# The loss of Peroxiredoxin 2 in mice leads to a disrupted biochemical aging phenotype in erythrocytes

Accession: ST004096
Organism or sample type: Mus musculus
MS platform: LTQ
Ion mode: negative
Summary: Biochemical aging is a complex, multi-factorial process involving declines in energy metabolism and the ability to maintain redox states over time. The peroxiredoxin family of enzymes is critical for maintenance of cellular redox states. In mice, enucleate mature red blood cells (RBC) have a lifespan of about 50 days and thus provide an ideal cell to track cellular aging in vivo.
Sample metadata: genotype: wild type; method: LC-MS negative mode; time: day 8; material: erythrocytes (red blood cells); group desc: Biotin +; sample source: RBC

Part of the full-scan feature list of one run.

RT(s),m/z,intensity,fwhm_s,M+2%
326,579.7,5.0e3,4,-
326,553.2,4.2e3,3,-
326,130.2,4.2e3,5,-
326,641.4,4.0e3,3,-
326,449.5,3.9e3,3,-
326,730.2,3.3e3,2,-
326,681.3,3.0e3,5,-
326,558.9,1.3e4,3,-
326,471.3,1.2e4,4,-
326,315.3,1.2e4,2,-
326,451.5,9.3e3,4,-
326,385.1,7.9e3,5,-
326,709.1,7.7e3,3,-
326,584.1,7.2e3,2,-
326,493.3,7.2e3,3,-
326,632.8,5.3e3,4,-
326,739.5,5.3e3,3,-
326,549.4,5.3e3,3,-
326,463.4,4.5e3,2,-
326,236.4,3.1e3,4,-
326,643.3,3.0e3,4,-
327,457.3,1.1e4,6,-
327,420.0,1.1e4,4,-
327,354.4,8.7e3,5,-
327,348.4,8.3e3,6,-
327,369.2,7.7e3,5,-
327,355.6,7.5e3,2,-
327,201.2,5.9e3,5,-
327,443.3,5.5e3,2,-
327,321.3,8.3e3,5,-
327,194.2,6.3e3,4,-
327,174.2,5.6e3,6,-
327,470.3,5.1e3,2,-
327,763.6,4.8e3,2,-
327,168.1,4.5e3,6,-
327,645.4,3.8e3,8,-
327,567.2,2.9e3,6,-
327,424.4,9.1e3,4,-
327,659.6,7.5e3,6,-
327,638.5,6.3e3,6,-
327,837.5,5.2e3,5,-
327,216.3,4.4e3,6,-
327,296.4,4.0e3,5,-
327,701.3,3.5e3,2,-
328,414.0,1.1e4,3,-
328,441.3,1.1e4,5,-
328,507.6,8.8e3,5,-
328,736.5,8.0e3,3,-
328,387.1,7.8e3,5,-
328,464.4,6.7e3,2,-
328,132.3,6.0e3,4,-
328,127.1,4.6e3,3,-
328,621.5,4.1e3,4,-
328,744.2,3.8e3,3,-
328,594.4,3.4e3,3,-
328,237.2,2.8e3,7,-
328,952.4,2.8e3,3,-
328,455.4,1.1e4,3,-
328,633.5,5.4e3,4,-
328,508.7,5.2e3,4,-
328,695.3,5.1e3,4,-
328,116.2,4.8e3,5,-
328,362.6,3.9e3,6,-
328,903.4,3.7e3,6,-
328,563.5,2.6e3,3,-
329,371.3,1.2e4,4,-
329,519.5,1.2e4,13,-
329,651.8,8.6e3,1,-
329,355.2,7.5e3,7,-
329,578.4,7.0e3,5,-
329,500.3,6.8e3,3,-
329,774.6,5.3e3,15,-
329,622.8,5.3e3,7,-
329,188.2,4.3e3,6,-
329,126.1,4.1e3,10,-
329,691.5,3.2e3,5,-
329,265.1,3.2e3,4,-
329,529.2,1.2e4,1,-
329,732.6,1.1e4,1,-
329,374.4,9.7e3,3,-
329,722.4,8.2e3,3,-
329,442.4,7.4e3,8,-
329,573.1,6.6e3,2,-
329,363.3,6.0e3,4,-
329,642.5,5.6e3,5,-
329,877.8,5.5e3,4,-
329,544.5,4.1e3,4,-
329,661.7,3.8e3,4,-
329,548.6,3.7e3,3,-
329,902.3,3.6e3,5,-
329,722.9,1.2e4,2,-
329,574.4,1.1e4,3,-
329,777.4,1.1e4,2,-
329,275.2,1.0e4,2,-
329,326.3,8.2e3,13,-
329,861.5,7.8e3,4,-
329,367.4,6.8e3,4,-
329,688.6,5.9e3,3,-
329,682.8,5.8e3,6,-
329,881.7,5.7e3,1,-
